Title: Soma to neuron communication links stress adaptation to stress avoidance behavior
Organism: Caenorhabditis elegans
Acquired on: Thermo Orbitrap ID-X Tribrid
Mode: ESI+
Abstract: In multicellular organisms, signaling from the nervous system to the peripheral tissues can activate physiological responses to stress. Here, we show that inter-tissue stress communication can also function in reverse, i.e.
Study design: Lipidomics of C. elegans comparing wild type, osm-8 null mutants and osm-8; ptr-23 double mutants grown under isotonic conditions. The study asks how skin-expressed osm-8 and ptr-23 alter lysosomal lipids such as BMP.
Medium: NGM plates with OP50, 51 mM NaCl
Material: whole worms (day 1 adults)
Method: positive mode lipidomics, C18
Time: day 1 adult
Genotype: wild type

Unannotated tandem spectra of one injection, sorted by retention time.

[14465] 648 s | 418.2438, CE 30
81.3519	100
143.5967	98
75.4676	97
53.1248	97

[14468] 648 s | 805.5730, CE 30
184.0732	100
146.9822	20
589.5245	13
622.4955	13
201.7773	11
456.5333	11
86.0967	10
573.4996	10
539.2355	8
257.0756	8

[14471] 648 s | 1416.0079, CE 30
815.9851	100
569.9905	99
573.4861	96
1176.9801	94
757.6070	92
362.8657	91
203.2062	91
939.3342	90
355.8152	88
171.0454	87

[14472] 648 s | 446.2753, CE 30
88.1117	100
307.8325	78
130.1540	71
207.8515	67

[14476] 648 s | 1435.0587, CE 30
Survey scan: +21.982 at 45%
184.0740	100
381.4185	25
415.7442	23
183.8238	20

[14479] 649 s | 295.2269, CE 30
135.4804	100
87.8322	96
82.2527	96
170.2036	91
96.0340	83

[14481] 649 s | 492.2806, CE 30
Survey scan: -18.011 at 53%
102.1272	100
122.3803	100
78.2072	88

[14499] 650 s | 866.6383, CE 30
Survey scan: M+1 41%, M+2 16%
184.0730	100
611.5023	11
808.5768	8
378.1916	6
158.1133	6

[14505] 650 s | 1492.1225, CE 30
184.0733	100
599.5041	50
611.5046	44
600.5088	38
612.5072	37
327.2913	19
185.0769	15
339.2885	8
471.9464	6
327.2465	6

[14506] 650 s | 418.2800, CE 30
98.6523	100
68.7709	100
208.4986	99
224.2289	97
337.7654	96
304.2173	96
67.7595	93
139.5515	86

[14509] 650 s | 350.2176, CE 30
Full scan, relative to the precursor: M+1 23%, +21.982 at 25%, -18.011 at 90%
227.6256	100
51.9942	97
91.6083	90
337.2221	87
182.9887	86
94.2137	86
90.6934	85

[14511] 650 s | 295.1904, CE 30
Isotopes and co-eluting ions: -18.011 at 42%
78.0111	100
112.8726	95
